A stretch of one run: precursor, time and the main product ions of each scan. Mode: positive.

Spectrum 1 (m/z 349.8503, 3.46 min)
89.0635; 4 | 133.0843; 3 | 177.1114; 2 | 189.0451; 4 | 191.0603; 2 | 196.0837; 8 | 196.9153; 2 | 207.0537; 5 |
219.1036; 3 | 225.0634; 3 | 233.0686; 9 | 240.1121; 6 | 251.0810; 8 | 259.0862; 2 | 262.1212; 4 | 277.0971; 4 |
277.8521; 2 | 284.1383; 3 | 293.1506; 3 | 303.1107; 4 | 322.1253; 2 | 349.8468; 100

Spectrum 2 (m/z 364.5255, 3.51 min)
89.0599; 69 | 133.0852; 100 | 137.0559; 20 | 166.0901; 19 | 177.1129; 91 | 189.0429; 24 | 207.0528; 42 | 221.1430; 28 |
233.0685; 63 | 240.1133; 38 | 251.0815; 46 | 277.1005; 56 | 283.1719; 30 | 305.1523; 25 | 306.1583; 34 | 315.1537; 24 |
321.1190; 49 | 341.0630; 22 | 347.0495; 20 | 348.1645; 20 | 356.0598; 37

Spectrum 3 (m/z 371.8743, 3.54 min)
133.0853; 100 | 139.0502; 31 | 152.0604; 42 | 163.0928; 26 | 177.1078; 41 | 189.0455; 37 | 196.0890; 45 | 210.1109; 33 |
229.1231; 29 | 233.0713; 33 | 240.1120; 26 | 249.1195; 43 | 271.1349; 26 | 276.0856; 29 | 277.1105; 27 | 283.1787; 65 |
286.8858; 29 | 297.3455; 30 | 299.8625; 34 | 324.8569; 28 | 336.1685; 33 | 344.8775; 28

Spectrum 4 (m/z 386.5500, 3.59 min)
87.0471; 19 | 89.0598; 100 | 124.0816; 13 | 129.0986; 13 | 133.0872; 59 | 134.1100; 14 | 144.0762; 20 | 155.1053; 14 |
161.0612; 12 | 177.1151; 79 | 186.0316; 13 | 188.0924; 12 | 189.7699; 14 | 195.1292; 16 | 222.1412; 12 | 307.8966; 11 |
314.8455; 15 | 317.9023; 11 | 327.2125; 13 | 345.8649; 12 | 348.8383; 12 | 352.8679; 13

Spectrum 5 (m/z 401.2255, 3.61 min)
87.0464; 6 | 89.0608; 83 | 117.0403; 9 | 131.0590; 10 | 133.0867; 100 | 144.0837; 11 | 166.0910; 24 | 174.0724; 11 |
175.0922; 7 | 177.1106; 44 | 188.1015; 9 | 190.0925; 6 | 199.0925; 9 | 221.1387; 26 | 233.0712; 9 | 239.1512; 9 |
240.1115; 6 | 249.1148; 11 | 283.1753; 15 | 292.9066; 6 | 327.1945; 8 | 375.2092; 6

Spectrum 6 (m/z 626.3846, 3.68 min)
87.0449; 12 | 89.0621; 47 | 107.0723; 15 | 117.0889; 17 | 133.0860; 100 | 177.1140; 40 | 178.1128; 13 | 221.1401; 25 |
243.1473; 17 | 265.1634; 14 | 283.1770; 12 | 327.2052; 8 | 344.9989; 11 | 396.8724; 9 | 397.2496; 17 | 447.7788; 9 |
465.8677; 10 | 487.3195; 11 | 517.5588; 9 | 529.9907; 9 | 578.8095; 10 | 594.3373; 9

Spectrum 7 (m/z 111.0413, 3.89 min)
74.9765; 64 | 75.9437; 38 | 88.0224; 100 | 90.0251; 40 | 91.0277; 44 | 97.0284; 80 | 99.0160; 20 | 100.0318; 38 |
106.0323; 47

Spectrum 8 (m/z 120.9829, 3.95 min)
84.9602; 100 | 85.9656; 8 | 88.0206; 10 | 102.9703; 67 | 120.9811; 57

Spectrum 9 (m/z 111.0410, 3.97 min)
79.0168; 11 | 79.0685; 10 | 87.0040; 15 | 88.0238; 95 | 90.0133; 10 | 91.0301; 11 | 96.0097; 8 | 97.0289; 100 |
99.0124; 5 | 100.0336; 12 | 108.9997; 4 | 109.0385; 30

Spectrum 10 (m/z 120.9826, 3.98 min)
84.9610; 83 | 84.9914; 5 | 97.0306; 10 | 99.9424; 3 | 101.8770; 4 | 102.9708; 100 | 120.9835; 39

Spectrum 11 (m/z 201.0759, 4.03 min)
172.9941; 7 | 175.9319; 7 | 176.9857; 5 | 178.9229; 5 | 183.0800; 1 | 184.9401; 6 | 201.0735; 100

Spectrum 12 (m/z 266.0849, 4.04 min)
105.0708; 7 | 158.9765; 24 | 166.9934; 7 | 167.0836; 9 | 174.0898; 12 | 177.1063; 12 | 194.9083; 10 | 204.9182; 8 |
205.1344; 10 | 212.9266; 6 | 224.0606; 11 | 225.0609; 8 | 230.9325; 9 | 245.0781; 100 | 246.0740; 71 | 247.0803; 9 |
248.9382; 10 | 249.9286; 8 | 252.9896; 7 | 255.0014; 14 | 256.0147; 7 | 266.0821; 82

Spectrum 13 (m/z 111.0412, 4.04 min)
74.9763; 97 | 79.0192; 53 | 88.0232; 100 | 97.0283; 91 | 98.0337; 89 | 99.0140; 83 | 101.0136; 18 | 108.0193; 94

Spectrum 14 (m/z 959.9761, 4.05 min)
182.1475; 9 | 210.0878; 9 | 367.1429; 13 | 387.0452; 9 | 513.7562; 11 | 516.6597; 9 | 549.1426; 11 | 599.0300; 9 |
635.2170; 11 | 736.7471; 9 | 781.2618; 10 | 787.3088; 10 | 818.2540; 10 | 836.3138; 10 | 839.4250; 9 | 869.5790; 11 |
896.6533; 11 | 897.0900; 11 | 912.0626; 9 | 957.3934; 18 | 957.8501; 10 | 959.9639; 100

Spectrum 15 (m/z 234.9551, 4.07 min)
187.0253; 71 | 198.9299; 94 | 202.8201; 49 | 202.9507; 53 | 203.2072; 57 | 216.9344; 57 | 219.0775; 100 | 220.9677; 77 |
231.9499; 74

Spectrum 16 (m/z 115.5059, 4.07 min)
106.5004; 100 | 115.5032; 35

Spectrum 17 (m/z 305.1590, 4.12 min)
137.0547; 10 | 175.0432; 9 | 175.0574; 9 | 241.0833; 5 | 242.9464; 8 | 248.1276; 9 | 249.0683; 7 | 250.9190; 9 |
261.1258; 13 | 274.1651; 6 | 279.8912; 15 | 297.8509; 3 | 303.1382; 9 | 305.1585; 100

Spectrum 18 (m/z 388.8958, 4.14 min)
185.9060; 44 | 186.0890; 22 | 203.9932; 41 | 243.8696; 32 | 263.0953; 27 | 272.8929; 24 | 283.8446; 24 | 292.9062; 26 |
314.8511; 40 | 316.8497; 52 | 324.8500; 27 | 336.8819; 51 | 354.8846; 52 | 365.9124; 23 | 368.8864; 100 | 370.3810; 30 |
370.8813; 83 | 372.1721; 22 | 372.8860; 25 | 379.8833; 29 | 380.6746; 34 | 387.2367; 25

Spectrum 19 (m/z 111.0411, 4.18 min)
79.0188; 37 | 87.0036; 10 | 88.0237; 100 | 88.1194; 9 | 89.0265; 11 | 90.0096; 9 | 91.0238; 14 | 97.0307; 59 |
98.9496; 4 | 100.0426; 4 | 105.8565; 12 | 109.0364; 14 | 111.0412; 13

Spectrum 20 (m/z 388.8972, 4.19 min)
204.8745; 22 | 236.9551; 23 | 243.8607; 22 | 250.9371; 31 | 255.8693; 22 | 290.8959; 30 | 292.9146; 33 | 298.8402; 21 |
308.9189; 22 | 316.8445; 33 | 330.8978; 24 | 332.8566; 31 | 336.8687; 44 | 339.8526; 26 | 350.8745; 45 | 354.8646; 26 |
368.8863; 32 | 370.8762; 41 | 383.9503; 23 | 386.9120; 23 | 387.2320; 45 | 388.8992; 100

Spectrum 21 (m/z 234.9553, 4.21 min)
147.0799; 11 | 164.0271; 11 | 178.9982; 12 | 198.9304; 6 | 202.9515; 8 | 203.0003; 11 | 207.0559; 17 | 211.9894; 8 |
216.9431; 17 | 229.8313; 1 | 233.1718; 10 | 234.9542; 100

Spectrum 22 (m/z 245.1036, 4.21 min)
98.0239; 9 | 117.9980; 9 | 188.0861; 7 | 200.9493; 10 | 241.9290; 12 | 245.0998; 100

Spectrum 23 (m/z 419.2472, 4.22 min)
99.0055; 9 | 177.1136; 10 | 196.0907; 10 | 210.1187; 9 | 266.8549; 11 | 267.0829; 10 | 290.8927; 10 | 312.8765; 9 |
323.8571; 11 | 333.1359; 12 | 333.8412; 11 | 338.8912; 9 | 342.3701; 10 | 359.8871; 18 | 363.1886; 10 | 369.3166; 9 |
375.8188; 11 | 384.0399; 9 | 398.8839; 12 | 400.8349; 16 | 416.2365; 12 | 419.2456; 100

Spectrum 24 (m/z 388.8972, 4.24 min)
218.0983; 33 | 233.8932; 29 | 242.9034; 38 | 254.8518; 32 | 256.8815; 30 | 272.8907; 30 | 276.1364; 37 | 280.9161; 29 |
293.8632; 38 | 303.8345; 35 | 309.9120; 29 | 311.0008; 30 | 314.8359; 29 | 316.8517; 87 | 318.8691; 35 | 332.8531; 28 |
340.8953; 36 | 350.8715; 47 | 370.8832; 66 | 371.8756; 33 | 387.2394; 63 | 388.8972; 100

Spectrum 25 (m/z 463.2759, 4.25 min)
103.0763; 14 | 133.0870; 7 | 158.0927; 4 | 161.1149; 6 | 177.1111; 6 | 251.0829; 6 | 258.0912; 4 | 268.1569; 4 |
332.8650; 5 | 368.8840; 6 | 369.3697; 5 | 371.1750; 5 | 374.8311; 6 | 383.1846; 5 | 392.8266; 13 | 428.8523; 15 |
429.8559; 8 | 433.8323; 4 | 446.8668; 11 | 460.7568; 20 | 461.2508; 5 | 463.2701; 100

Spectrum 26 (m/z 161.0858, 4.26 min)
84.9609; 100 | 120.9845; 14 | 125.9946; 34 | 131.9725; 44 | 134.0117; 39 | 138.0208; 27 | 139.0284; 44 | 143.9978; 77 |
144.0603; 11 | 152.0768; 30

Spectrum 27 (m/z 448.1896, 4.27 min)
117.0913; 33 | 199.0322; 39 | 233.1169; 36 | 262.9176; 42 | 271.9251; 100 | 280.9236; 56 | 284.9153; 43 | 291.8178; 32 |
299.8984; 39 | 332.3623; 33 | 358.8520; 32 | 369.3728; 33 | 373.0356; 33 | 376.2145; 39 | 406.8707; 31 | 420.3364; 55 |
421.8482; 46 | 426.8346; 42 | 428.8483; 68 | 429.2163; 41 | 432.8672; 41 | 440.4144; 46

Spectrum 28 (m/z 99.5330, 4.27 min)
78.9976; 29 | 79.0625; 48 | 87.9212; 64 | 88.0220; 100 | 97.0293; 94

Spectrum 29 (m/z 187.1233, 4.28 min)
144.0121; 5 | 144.0691; 6 | 153.0149; 4 | 184.9346; 5 | 187.1203; 100

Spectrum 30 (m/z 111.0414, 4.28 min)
74.9997; 44 | 79.0184; 54 | 88.0257; 100 | 90.0073; 38 | 97.0329; 69 | 100.0296; 37

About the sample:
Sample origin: Homo sapiens
Acquired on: maXis
Preparation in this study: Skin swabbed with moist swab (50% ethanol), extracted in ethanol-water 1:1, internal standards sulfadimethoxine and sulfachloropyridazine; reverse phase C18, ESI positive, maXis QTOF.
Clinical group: healthy
Material: facial skin swab
Method: C18 reverse phase, ESI positive, maXis
Extract: ethanol-water 1:1
Title: Shiseido skin samples
MassIVE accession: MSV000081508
